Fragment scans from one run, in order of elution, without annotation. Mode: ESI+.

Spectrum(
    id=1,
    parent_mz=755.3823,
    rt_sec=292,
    ms2=[(195.0994,100),(119.0863,91),(195.1203,91),(506.9548,72),(296.0883,67),(325.1951,65),(404.8471,65),(694.7968,65),(116.0637,63),(165.0968,60),(251.1495,60),(614.2776,60),(171.1050,58),(213.1362,58),(243.1383,58),(248.1367,58),(303.1747,58),(441.2514,58),(472.0490,58),(131.0882,56),(154.0766,56),(211.1461,56),(283.1763,56),(309.1867,56),(341.2108,56),(369.1945,56),(382.7338,56),(401.1032,56)]
)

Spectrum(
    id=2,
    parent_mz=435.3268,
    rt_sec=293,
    ms2=[(139.0501,100),(121.0389,51),(95.0870,46),(347.6536,42),(416.2238,40),(433.2575,33),(168.1175,31),(432.2689,31),(252.1209,29),(289.6842,29),(197.1190,28),(225.1662,28),(277.1360,28),(401.1469,28),(417.2670,28),(93.0473,27),(123.0835,27),(155.1075,27),(156.0847,27),(239.1275,27),(297.1738,26),(415.2792,26),(142.0758,25),(153.0910,25),(164.0714,25),(165.0559,25),(181.1157,25),(257.1944,25)]
)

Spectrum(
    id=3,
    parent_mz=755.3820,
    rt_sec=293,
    ms2=[(455.1981,100),(253.1607,84),(135.0830,77),(119.0833,69),(695.2800,69),(117.0711,61),(516.2368,56),(235.1379,55),(468.7712,55),(142.0805,52),(395.1814,52),(728.1268,48),(753.3779,48),(471.2585,47),(566.6630,47),(167.0832,45),(195.1164,45),(210.1359,45),(696.4011,45),(519.2434,44),(169.1011,42),(178.0745,42),(205.1552,40),(466.0029,40),(484.1521,40),(565.2487,40),(157.1106,39),(249.0865,39)]
)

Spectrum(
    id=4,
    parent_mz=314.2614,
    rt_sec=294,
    ms2=[(149.0589,100),(105.0330,39),(279.1959,17),(183.0958,10),(263.1957,9),(111.0424,7),(295.2799,7),(205.1068,7),(291.1479,7),(95.0831,7),(162.0958,7),(127.0735,6),(163.1049,6),(230.1883,6),(235.1714,6),(149.0877,6),(181.1290,6),(202.1702,6),(207.1908,6),(244.1437,6),(278.2292,6),(125.0968,6),(134.1021,6),(161.0646,6),(195.1224,6),(243.2033,6),(295.2183,6),(121.0624,5)]
)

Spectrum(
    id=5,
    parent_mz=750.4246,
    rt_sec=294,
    ms2=[(613.2841,100),(313.1789,67),(673.3087,57),(373.2021,33),(674.3112,32),(553.2672,31),(195.1162,30),(614.2911,27),(271.1675,26),(493.2473,26),(267.1289,23),(211.1486,21),(254.1640,19),(554.2672,18),(183.1152,18),(227.1426,17),(374.2048,17),(167.0828,17),(131.0892,16),(494.2656,16),(747.4436,16),(193.1223,16),(207.1182,16),(406.2564,16),(337.1971,15),(693.0995,15),(220.0282,15),(253.1566,15)]
)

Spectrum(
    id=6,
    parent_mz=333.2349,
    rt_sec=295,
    ms2=[(149.0601,100),(150.0618,23),(105.0330,14),(205.0857,9),(162.0300,7),(230.1582,6),(257.0095,6),(296.1977,6),(116.0315,6),(228.0575,6),(232.0141,6),(295.3018,6),(93.0684,6),(220.9996,6),(235.1196,6),(267.0477,6),(295.1583,6),(317.1767,6),(119.0819,5),(127.1108,5),(142.0805,5),(136.0757,5),(223.1033,5),(255.0528,5),(260.9933,5),(281.0555,5),(293.1735,5),(318.2123,5)]
)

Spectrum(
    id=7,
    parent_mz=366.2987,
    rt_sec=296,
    ms2=[(348.2516,100),(349.2592,28),(170.0785,8),(212.1309,7),(210.1158,6),(200.1173,5),(329.2457,5),(271.1214,5),(278.0999,5),(134.0630,5),(154.0840,5),(201.1594,5),(272.0881,5),(121.0646,4),(151.0959,4),(156.0623,4),(271.0592,4),(307.1761,4),(95.0856,4),(102.0549,4),(106.0647,4),(123.1011,4),(123.1188,4),(127.0884,4),(130.0485,4),(135.1125,4),(153.1254,4),(186.9770,4)]
)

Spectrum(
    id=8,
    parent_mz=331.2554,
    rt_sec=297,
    ms2=[(149.0592,100),(105.0331,21),(251.1950,11),(265.2156,10),(293.2096,9),(115.0761,7),(107.0519,6),(150.0639,6),(192.9482,6),(244.0878,6),(99.0444,6),(151.0665,6),(166.0690,6),(287.0269,6),(130.0802,6),(156.1095,6),(174.0599,6),(258.1934,6),(151.1096,5),(185.8639,5),(249.2215,5),(271.0723,5),(311.2071,5),(105.0718,5),(107.0889,5),(143.1038,5),(171.1057,5),(209.1502,5)]
)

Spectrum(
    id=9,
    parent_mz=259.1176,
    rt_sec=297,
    ms2=[(106.0319,100),(165.0839,71),(229.1518,69),(223.1614,64),(117.0726,57),(246.1174,57),(257.1082,57),(129.0889,55),(164.0815,55),(131.0891,52),(215.9214,52),(218.1065,52),(229.0946,50),(232.0776,50),(240.1216,50),(248.1366,50),(106.0749,48),(119.0884,48),(132.1018,48),(109.0588,45),(152.0177,45),(203.0744,45),(203.1977,45),(208.1852,45),(220.0901,45)]
)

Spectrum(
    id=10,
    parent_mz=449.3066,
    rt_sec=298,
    ms2=[(447.2470,100),(137.0612,92),(139.0487,61),(107.0814,58),(429.3060,55),(413.3059,50),(430.2949,50),(106.0360,44),(292.1938,44),(409.1965,44),(365.2658,42),(121.0360,41),(271.1559,41),(378.1573,41),(415.2344,41),(193.0532,39),(241.1765,39),(361.0372,39),(121.0667,37),(247.1165,37),(285.1368,37),(297.1462,37),(343.3883,37),(357.2841,37),(432.2480,37),(167.1444,36),(203.1020,36),(244.1530,36)]
)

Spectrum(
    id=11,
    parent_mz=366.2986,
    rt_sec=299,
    ms2=[(348.2522,100),(349.2570,27),(210.1156,10),(350.2575,6),(135.1148,6),(187.1504,5),(152.1084,5),(133.1001,4),(203.1777,4),(212.1269,4),(255.2179,4),(321.7655,4),(285.0798,3),(113.0841,3),(265.0369,3),(364.1647,3),(194.9808,3),(306.2392,3),(347.2829,3)]
)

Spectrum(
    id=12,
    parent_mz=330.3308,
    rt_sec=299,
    ms2=[(149.0590,100),(294.2764,33),(105.0339,18),(277.2122,15),(211.2113,10),(312.2969,10),(295.2791,10),(311.2253,9),(252.1334,8),(129.0663,8),(257.0859,8),(309.1516,8),(189.1134,7),(257.1880,7),(102.8660,7),(116.0636,7),(199.1144,7),(249.1148,7),(275.1987,7),(106.0376,7),(109.1003,7),(125.0945,7),(149.0853,7),(159.1163,7),(171.1005,7),(306.0862,7),(147.1180,6),(312.2257,6)]
)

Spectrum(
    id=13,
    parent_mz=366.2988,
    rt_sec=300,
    ms2=[(348.2532,100),(349.2570,21),(350.2621,7),(210.1187,6),(119.0820,5),(133.0978,5),(212.1278,4),(364.2120,4),(211.1160,4),(123.1188,4),(126.0945,4),(129.9624,4),(266.1971,4),(171.0849,3),(106.0647,3),(226.1459,3),(156.0685,3),(303.2093,3),(105.0311,3),(108.0789,3),(139.0701,3),(167.1007,3),(306.2415,3)]
)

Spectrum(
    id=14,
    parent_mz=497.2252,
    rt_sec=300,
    ms2=[(261.1083,100),(171.1005,26),(495.2982,25),(293.2178,22),(326.1316,20),(436.1178,20),(214.7485,18),(363.2092,17),(459.2607,17),(261.1797,16),(458.3516,16),(491.3318,16),(263.0500,15),(308.6729,15),(369.1676,15),(411.1968,15),(285.1034,15),(323.1437,15),(383.2513,15),(427.2812,15),(494.1698,15),(132.9763,14),(147.1133,14),(169.0727,14),(177.0818,14),(201.1284,14),(233.0875,14),(310.1909,14)]
)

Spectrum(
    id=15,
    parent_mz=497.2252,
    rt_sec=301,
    ms2=[(261.1102,100),(135.0802,20),(463.3094,20),(262.1173,17),(293.2076,14),(445.3327,12),(495.2913,10),(135.0524,9),(258.2605,9),(119.0841,8),(324.1775,8),(192.0765,8),(338.2129,8),(366.2272,8),(425.2656,8),(123.1144,8),(141.1057,8),(176.0118,8),(209.1215,8),(223.1330,8),(234.0842,8),(295.0661,8),(401.1230,8),(131.0891,7),(235.0983,7),(267.1614,7),(272.0323,7),(308.1596,7)]
)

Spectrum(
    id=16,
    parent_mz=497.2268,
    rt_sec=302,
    ms2=[(261.1083,100),(495.3047,21),(153.0220,19),(193.0532,19),(461.3088,18),(150.0604,17),(124.0831,16),(381.0899,16),(105.0371,14),(310.1032,14),(401.1354,14),(91.0551,13),(315.1939,13),(429.2520,13),(263.1176,12),(273.1878,12),(189.1091,12),(251.1682,12),(303.1192,12),(319.6539,12),(354.6544,12),(477.3326,12),(193.1637,12),(250.1546,12),(309.1516,12),(349.1974,12),(389.2651,12),(473.2460,12)]
)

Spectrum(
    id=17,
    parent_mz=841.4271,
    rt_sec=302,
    ms2=[(129.0696,100),(195.1167,67),(339.1953,63),(405.2550,62),(700.3377,56),(115.0505,54),(169.1003,52),(672.2055,51),(541.2368,49),(585.7922,49),(206.1047,48),(241.0715,46),(107.0869,44),(194.1238,44),(499.8879,44),(193.0007,43),(288.0856,43),(299.1700,43),(496.2669,43),(98.0653,41),(177.0553,41),(209.1445,41),(481.2281,41),(162.1034,40),(245.1450,40),(353.1918,40),(431.2812,40),(515.6632,40)]
)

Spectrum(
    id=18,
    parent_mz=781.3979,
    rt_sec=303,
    ms2=[(707.4318,100),(366.2659,97),(349.1491,91),(456.5228,91),(137.0748,87),(587.1597,87),(129.0708,81),(117.0704,75),(226.0949,75),(297.1668,75),(442.2555,75),(497.2064,75),(377.0368,72),(387.2318,72),(510.1380,72),(580.4099,72),(636.7695,72),(675.7518,72),(779.4577,72),(103.0556,69),(173.0985,69),(232.1140,69),(416.2560,69),(425.1670,69),(610.1945,69),(195.1113,66),(263.1581,66),(334.1843,66)]
)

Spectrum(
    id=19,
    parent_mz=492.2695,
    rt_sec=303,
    ms2=[(149.0592,100),(193.0857,44),(105.0321,42),(341.1021,40),(117.0899,32),(265.1057,21),(342.1062,21),(150.0595,17),(211.0974,14),(335.1846,10),(489.2738,10),(490.2568,10),(105.0690,10),(149.0242,9),(307.2352,9),(107.0457,8),(221.1149,8),(125.0946,8),(139.1240,7),(271.8749,7),(290.1886,7),(334.2352,7),(245.1420,7),(251.1345,7),(259.1351,7),(332.2280,7),(427.1003,7),(99.0404,7)]
)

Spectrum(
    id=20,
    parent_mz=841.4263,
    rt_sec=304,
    ms2=[(169.1037,100),(421.1913,83),(279.1726,74),(601.2630,71),(221.1321,56),(339.2006,50),(179.0875,49),(541.2386,49),(141.0692,47),(165.0686,43),(193.0991,41),(155.0852,40),(167.0866,40),(399.1740,40),(838.4037,39),(534.1026,36),(143.0854,35),(177.0861,35),(205.1268,35),(219.1162,35),(361.1774,35),(560.0654,35),(95.0499,34),(447.2566,34),(661.2949,34),(727.4349,33),(233.1330,32),(280.1810,32)]
)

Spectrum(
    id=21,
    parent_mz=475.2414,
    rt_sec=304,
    ms2=[(149.0588,100),(105.0328,52),(117.0882,35),(193.0855,32),(194.0809,16),(275.1193,12),(244.1344,10),(106.0389,9),(149.0251,9),(181.0140,9),(196.1041,9),(197.0129,9),(263.0887,9),(291.1819,9),(323.1872,9),(453.1602,9),(163.1100,9),(265.1049,9),(341.1056,9),(368.6558,9),(95.0898,9),(119.0863,9),(224.9574,9),(251.0877,9),(276.1206,9),(311.0599,9),(429.3286,9),(165.0482,8)]
)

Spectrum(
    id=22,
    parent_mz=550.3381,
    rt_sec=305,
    ms2=[(473.2391,100),(173.1322,82),(233.1537,58),(474.2448,34),(131.0855,33),(548.3657,31),(547.3608,22),(105.0706,18),(117.0670,18),(475.2375,15),(233.0794,14),(145.1032,13),(210.0512,13),(255.8027,12),(389.2676,11),(227.8984,11),(407.2749,11),(449.2323,11),(127.0054,10),(144.0974,10),(170.1265,10),(365.1367,10),(103.0536,10),(119.0832,10),(134.9715,10),(149.0587,10),(263.1735,10),(293.1765,10)]
)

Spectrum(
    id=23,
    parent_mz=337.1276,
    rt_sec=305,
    ms2=[(335.2202,100),(237.1239,17),(303.2265,17),(217.1454,16),(125.1368,15),(149.0974,15),(241.9986,15),(255.1353,15),(296.1052,15),(149.0561,14),(293.1258,14),(105.0697,14),(161.0066,14),(195.0984,14),(238.9830,14),(109.0629,13),(171.1187,13),(221.1090,13),(235.0007,13),(107.0848,12),(128.0585,12),(169.0882,12),(221.9613,12),(273.1912,12),(321.2556,12),(121.0996,12),(251.2344,12),(149.1314,11)]
)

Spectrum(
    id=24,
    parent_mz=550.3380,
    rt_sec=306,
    ms2=[(233.1532,100),(173.1311,83),(473.2361,80),(131.0851,45),(117.0700,38),(474.2348,27),(145.1021,22),(234.1537,19),(413.2172,19),(547.3513,19),(337.1020,18),(548.3606,17),(174.1345,17),(251.1676,16),(115.0569,15),(144.0915,15),(119.0852,15),(338.1030,12),(339.1046,12),(350.2089,12),(248.1272,11),(277.1260,10),(399.1422,10),(414.2141,10),(141.0845,10),(141.1128,10),(509.4872,10),(142.0308,9)]
)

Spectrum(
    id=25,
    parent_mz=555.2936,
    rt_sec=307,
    ms2=[(145.0977,100),(107.0829,72),(143.1040,69),(553.2978,65),(337.1074,63),(117.0667,58),(173.0987,58),(261.1100,58),(495.2266,55),(501.3306,55),(295.2235,52),(522.3543,51),(105.0706,43),(321.1092,43),(434.2476,42),(269.0728,40),(273.1225,40),(520.2206,40),(110.0683,38),(131.0848,37),(295.1757,37),(423.3165,37),(167.0674,35),(211.1306,35),(214.8886,35),(254.1679,35),(311.1269,35),(429.2111,35)]
)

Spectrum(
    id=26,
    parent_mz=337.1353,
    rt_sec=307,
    ms2=[(335.2178,100),(335.1762,42),(205.1669,30),(153.1378,27),(318.1205,27),(319.2195,27),(137.0587,26),(165.1225,26),(167.1008,26),(233.1545,26),(266.1454,26),(281.1992,26),(93.0704,24),(155.1101,22),(170.9577,22),(185.2304,22),(217.1329,22),(232.0750,22),(299.1998,22),(300.6978,22),(318.8798,22),(207.1453,21),(252.1369,21),(255.2055,21),(318.2131,21),(321.2456,18)]
)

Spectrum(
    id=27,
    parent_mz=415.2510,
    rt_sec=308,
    ms2=[(119.0854,100),(135.0792,19),(120.0892,9),(107.0875,7),(319.1498,6),(115.0563,6),(105.0691,6),(209.1218,5),(146.1143,5),(157.0103,5),(214.0646,5),(101.0592,5),(370.7207,5),(144.0737,4),(361.2910,4),(138.0241,4),(139.1195,4),(323.2478,4),(359.1965,4),(111.0435,4),(129.0497,4),(276.1507,4),(192.1484,4),(284.1946,4),(305.6729,4),(413.2881,4),(136.0851,4),(195.1727,4)]
)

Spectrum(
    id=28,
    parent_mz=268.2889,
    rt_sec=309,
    ms2=[(178.0540,100),(169.0515,61),(153.1280,41),(179.0108,37),(227.1099,37),(253.1830,37),(192.9761,36),(157.0551,33),(205.1539,33),(206.1506,33),(109.1017,32),(152.0547,32),(236.0887,32),(249.1421,32),(107.0858,31),(201.0129,31),(227.0796,31),(237.0869,31),(254.0979,31),(115.0741,29),(119.0915,29),(121.0625,29),(137.1309,29),(171.0434,29),(193.0645,29),(135.0814,28),(173.0150,28),(235.2937,28)]
)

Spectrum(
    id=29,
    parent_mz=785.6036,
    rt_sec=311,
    ms2=[(268.2635,100),(371.3271,61),(269.2668,27),(437.1929,13),(372.3319,10),(135.0785,9),(371.2528,7),(438.1905,7),(119.0871,7),(251.1212,6),(708.7710,6),(165.1045,6),(630.2890,6),(179.1091,6),(126.9697,5),(372.2802,5),(435.2548,5),(782.3326,5),(107.0417,5),(143.9830,5),(228.1868,5),(414.1375,5),(434.1810,5),(537.8268,5),(565.2538,5),(271.1576,5),(291.1651,5),(434.6805,5)]
)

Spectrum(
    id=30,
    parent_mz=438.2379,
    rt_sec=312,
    ms2=[(435.2858,100),(436.2840,96),(417.2730,22),(93.0473,22),(163.1090,22),(338.3081,21),(121.0447,17),(147.1205,15),(129.0686,14),(165.0636,14),(181.1184,14),(229.1970,14),(303.1920,14),(368.2170,14),(97.0638,13),(139.0444,13),(209.1187,13),(155.1075,12),(166.1177,12),(193.0450,12),(273.1453,12),(413.2234,12),(145.0490,12),(145.0993,12),(149.0999,12),(177.0924,12),(188.1508,12),(222.1155,12)]
)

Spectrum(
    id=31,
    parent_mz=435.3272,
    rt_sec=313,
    ms2=[(121.0395,100),(417.2740,34),(418.2772,28),(433.2540,25),(119.0840,23),(416.2198,19),(127.0772,14),(121.0646,13),(313.1430,13),(147.0819,13),(120.0943,12),(433.2032,12),(151.1072,12),(226.0951,12),(277.1393,12),(291.0938,12),(124.0405,11),(139.0584,11),(294.2266,11),(339.8642,11),(415.2914,11),(152.0374,11),(267.1865,11),(295.1960,11),(313.1078,11),(319.0820,11),(385.1454,11),(111.0886,10)]
)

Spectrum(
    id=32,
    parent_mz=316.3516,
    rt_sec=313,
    ms2=[(149.0591,100),(105.0324,31),(150.0595,16),(280.2362,10),(279.2346,9),(106.0409,8),(233.2311,8),(149.1339,8),(203.0958,7),(195.1198,7),(205.0215,7),(235.0587,7),(274.1024,7),(229.0681,7),(299.9257,7),(255.0212,6),(271.2623,6),(283.2332,6),(287.0776,6),(129.0505,6),(209.1101,6),(297.1293,6),(313.1958,6),(135.0871,6),(163.0717,6),(205.1383,6),(245.2355,6),(269.2129,6)]
)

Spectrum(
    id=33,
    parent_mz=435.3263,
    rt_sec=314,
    ms2=[(417.2757,100),(121.0397,53),(416.2164,47),(433.2887,35),(351.1807,33),(419.2694,28),(251.1368,26),(418.2705,25),(433.2476,25),(277.2201,24),(333.1130,24),(119.0859,22),(149.8900,22),(166.1075,22),(233.2301,22),(333.0549,22),(417.0192,22),(135.0780,22),(151.0143,22),(433.2022,22),(239.1429,21),(121.0950,20),(203.0771,20),(205.0841,20),(237.1117,20),(320.0096,20),(155.0580,19),(189.0928,19)]
)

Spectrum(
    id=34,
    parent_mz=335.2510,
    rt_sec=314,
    ms2=[(149.0602,100),(105.0322,87),(150.0620,85),(333.2026,65),(301.1769,61),(195.0669,59),(151.0656,57),(227.1307,54),(230.1522,54),(328.1815,52),(302.1750,50),(95.0817,48),(263.2145,46),(327.1665,46),(333.2364,46),(151.1047,43),(201.1537,43),(206.1990,43),(310.1278,43),(317.2131,43),(221.9584,41)]
)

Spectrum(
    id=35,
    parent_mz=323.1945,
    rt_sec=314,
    ms2=[(321.1093,100),(321.2050,39),(176.0834,32),(259.1695,23),(188.0805,19),(118.0393,17),(161.0593,16),(107.0512,16),(137.0958,16),(282.1207,15),(151.0741,15),(133.0666,13),(165.0686,13),(105.0698,12),(281.1168,12),(179.0931,10),(244.1189,10),(293.1565,10),(108.0515,9),(169.0783,9),(132.0538,9),(119.0906,8),(175.0789,8),(295.1637,8),(142.0757,8),(147.1133,8),(203.0922,8),(97.0422,8)]
)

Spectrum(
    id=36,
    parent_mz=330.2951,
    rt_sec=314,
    ms2=[(149.0601,100),(105.0332,32),(277.2143,29),(195.1353,28),(295.2220,22),(171.1187,14),(231.2082,13),(139.1118,12),(296.2214,12),(293.2122,11),(305.0401,10),(259.2117,10),(310.2364,10),(123.0813,9),(286.2864,9),(135.1148,9),(194.1627,9),(261.0736,9),(95.0856,8),(106.0340,8),(117.0016,8),(125.0914,8),(147.1105,8),(243.8922,8),(145.0633,8),(150.0578,8),(150.0945,8),(309.1552,8)]
)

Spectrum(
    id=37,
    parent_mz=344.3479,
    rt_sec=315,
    ms2=[(163.0742,100),(308.2934,94),(105.0320,25),(164.0776,17),(278.2837,15),(309.2997,15),(291.2695,15),(326.3039,14),(225.2207,12),(306.2725,11),(151.1091,10),(327.3099,9),(223.1092,8),(301.1389,7),(113.0587,7),(123.0813,7),(91.0804,6),(107.0704,6),(107.0889,6),(203.1439,6),(218.1388,6),(250.1200,6),(296.7077,6),(303.2057,6),(329.2917,6),(125.1279,6),(169.1173,6),(237.1637,6)]
)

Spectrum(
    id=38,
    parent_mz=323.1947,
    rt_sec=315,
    ms2=[(321.1082,100),(321.2022,19),(133.0657,9),(241.1291,6),(147.0770,5),(259.1690,5),(243.1019,5),(105.0711,5),(145.1016,4),(115.0528,4),(255.0972,4),(283.0825,4),(106.0749,4),(159.0798,4),(151.0721,4),(246.0987,4),(271.1607,4),(257.0126,4),(115.0804,3),(143.0491,3),(185.1007,3),(223.2399,3),(141.0868,3),(175.0792,3),(201.0437,3),(245.2105,3),(263.1273,3),(321.3590,3)]
)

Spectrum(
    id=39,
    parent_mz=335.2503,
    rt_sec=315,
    ms2=[(150.0617,100),(149.0617,98),(233.2240,57),(333.1623,52),(333.2349,48),(333.1943,43),(245.1171,42),(333.1238,42),(109.1024,40),(333.3235,40),(108.0871,36),(135.0434,36),(151.0094,36),(243.1134,36),(106.0380,34),(225.0020,34),(129.0414,33),(161.1025,33),(297.1600,33),(89.9171,31),(121.0668,31),(197.0519,31),(221.1149,31),(238.1323,31),(265.0790,31),(319.2277,31),(332.2317,31),(129.0189,30)]
)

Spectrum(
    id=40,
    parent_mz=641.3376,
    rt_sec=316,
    ms2=[(129.0691,100),(143.0837,72),(145.0681,72),(337.1084,70),(215.1420,67),(200.1511,62),(158.1036,60),(639.3357,57),(131.0821,55),(581.2586,52),(639.2612,52),(289.1633,50),(155.0629,47),(259.1144,47),(522.2811,47),(105.0677,45),(169.1035,45),(365.1381,45),(140.0826,43),(192.1124,43),(343.1776,43),(128.0631,42),(241.1426,42),(95.0914,40),(267.1770,40),(583.2782,40),(133.0978,38),(149.0610,38)]
)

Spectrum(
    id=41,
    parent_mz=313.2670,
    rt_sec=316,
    ms2=[(149.0592,100),(295.2288,37),(105.0327,32),(296.2281,22),(277.2164,18),(229.1067,12),(163.0762,12),(133.1009,11),(253.2144,10),(179.1447,10),(249.2223,9),(231.2056,7),(127.1101,7),(145.1040,7),(249.1525,7),(254.0979,7),(103.0533,6),(246.1362,6),(252.1985,6),(135.0016,6),(151.0387,6),(152.0692,6),(155.1115,6),(281.2170,6),(150.0665,6),(203.1411,6),(273.1584,6),(278.2203,6)]
)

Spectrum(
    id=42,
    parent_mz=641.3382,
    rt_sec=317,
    ms2=[(199.1504,100),(119.0834,44),(157.1013,43),(295.2199,39),(581.2677,33),(333.2003,31),(145.0997,29),(561.2798,29),(331.1909,28),(639.3784,28),(179.0000,27),(260.1716,26),(259.1707,25),(560.2816,25),(320.1840,23),(335.2181,23),(365.1457,22),(131.0873,22),(200.1529,21),(292.8401,21),(163.0898,20),(171.1223,20),(617.3523,20),(622.1190,20),(129.0734,19),(329.1368,19),(166.0921,18),(522.2585,18)]
)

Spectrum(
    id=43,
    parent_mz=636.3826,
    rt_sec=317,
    ms2=[(559.2762,100),(560.2770,43),(319.1881,39),(259.1687,38),(199.1488,34),(119.0873,11),(283.1897,11),(320.1936,11),(561.3792,10),(379.2155,10),(129.0699,9),(633.3113,9),(177.1136,9),(285.1035,9),(157.1055,8),(387.9209,8),(95.0876,8),(369.1868,8),(124.0693,8),(499.2551,8),(561.2786,8),(111.0467,7),(197.0465,7),(239.8199,7),(273.1716,7),(275.1663,7),(291.1548,7),(316.1974,7)]
)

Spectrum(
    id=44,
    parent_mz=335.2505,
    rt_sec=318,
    ms2=[(149.0592,100),(333.2024,71),(150.0633,43),(232.1171,43),(271.1281,40),(233.0936,38),(131.0869,35),(179.0080,35),(263.1145,35),(291.2057,35),(227.2206,34),(238.1600,34),(132.9946,32),(180.1057,32),(263.1823,32),(311.1862,32),(78.1023,31),(95.0895,31),(262.0513,31),(315.2259,31),(106.0379,29),(147.1133,29),(167.1110,29),(173.0280,29),(201.0805,29),(232.8932,29),(277.2750,29),(153.1057,28)]
)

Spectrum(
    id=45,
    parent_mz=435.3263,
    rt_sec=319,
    ms2=[(417.2711,100),(121.0386,56),(163.0757,33),(345.0152,33),(152.0888,29),(123.1144,28),(366.2089,26),(111.0801,24),(111.1158,24),(203.1751,24),(330.9753,24),(433.2560,24),(133.1088,23),(159.1187,23),(180.1109,23),(262.1671,23),(321.1737,23),(333.1601,23),(393.2019,23),(149.0970,22),(178.0090,22),(199.0246,22),(216.1055,22),(353.1508,22),(93.0434,21),(167.0621,21),(208.1536,21),(243.1320,21)]
)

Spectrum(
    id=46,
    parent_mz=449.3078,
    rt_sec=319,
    ms2=[(431.2537,100),(415.2426,43),(219.1649,37),(334.2898,35),(334.0971,34),(208.0963,32),(327.2744,32),(380.1861,32),(96.0887,29),(107.0828,29),(141.0892,29),(157.0970,29),(430.2599,29),(109.0650,28),(120.1061,28),(121.0383,28),(162.0224,28),(162.0908,28),(248.7854,28),(275.1798,28),(289.2477,28),(311.6984,28),(362.1300,28),(217.0770,27),(224.2541,27),(298.2441,27),(389.1436,27),(393.1467,27)]
)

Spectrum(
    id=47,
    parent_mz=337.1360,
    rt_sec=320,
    ms2=[(335.2199,100),(245.1078,9),(286.1417,9),(149.0974,9),(279.2284,8),(107.0498,8),(211.0624,8),(223.0795,8),(244.1406,8),(319.2294,8),(321.2521,8),(99.0840,7),(135.0778,7),(168.8762,7),(191.1792,7),(261.1707,7),(275.2425,7),(105.0354,7),(151.1022,7),(221.1060,7),(133.0978,7),(203.8956,7),(251.0800,7),(260.1331,7),(207.1622,6),(226.1727,6),(276.2231,6),(318.2478,6)]
)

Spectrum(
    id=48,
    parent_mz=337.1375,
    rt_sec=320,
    ms2=[(335.2179,100),(178.0780,9),(274.9423,8),(304.1516,8),(139.1076,8),(165.1248,8),(230.2004,8),(258.1550,8),(319.2260,8),(238.1353,7),(276.1304,7),(331.6592,7),(137.0981,7),(257.2357,7),(281.1421,7),(299.2406,7),(299.9806,7),(132.0881,7),(187.1156,7),(318.1235,7),(103.0577,6),(150.0628,6),(155.1099,6),(180.9765,6),(199.2182,6),(231.0700,6),(246.1860,6),(319.2594,6)]
)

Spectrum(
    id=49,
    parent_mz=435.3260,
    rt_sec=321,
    ms2=[(121.0388,100),(417.2781,90),(418.2789,40),(149.0604,35),(93.0465,31),(313.6602,29),(126.0750,28),(135.1205,27),(321.1736,27),(350.2757,27),(417.0799,27),(334.0825,26),(111.1157,25),(115.0547,25),(261.2021,25),(296.0846,25),(121.1017,24),(122.0434,24),(196.1208,24),(267.1256,24),(303.1572,24),(321.0596,24),(165.0226,23),(184.1061,23),(185.1057,23),(205.0822,23),(251.0926,23),(319.1599,23)]
)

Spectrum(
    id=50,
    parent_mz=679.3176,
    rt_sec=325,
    ms2=[(365.1351,100),(337.1049,71),(366.1375,43),(338.1098,18),(469.2493,9),(366.2546,9),(367.1470,8),(366.2268,7),(525.1523,6),(295.1651,6),(298.1686,6),(329.1764,6),(267.1414,6),(458.2920,6),(459.3014,6),(145.0154,6),(262.1124,6),(370.0468,6),(597.2921,6),(137.1284,6),(207.1537,6),(335.6945,6),(386.0472,6),(502.2381,6),(679.3163,6),(186.0131,5),(217.1972,5),(265.0143,5)]
)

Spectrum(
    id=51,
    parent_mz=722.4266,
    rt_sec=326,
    ms2=[(645.3123,100),(345.2071,78),(405.2327,40),(646.3077,35),(155.0855,32),(285.1873,32),(105.0710,28),(585.2790,24),(225.1623,23),(525.2748,23),(647.3318,22),(143.0846,21),(129.0677,20),(147.1157,19),(107.0830,19),(142.0799,18),(183.1162,17),(133.1035,16),(115.0527,15),(346.2113,15),(361.2415,15),(226.1679,15),(197.1358,14),(265.1147,14),(411.2326,13),(134.0998,13),(379.1325,13),(369.1982,12)]
)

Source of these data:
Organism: Homo sapiens
Instrument: maXis
Run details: material: skin swab
Dataset: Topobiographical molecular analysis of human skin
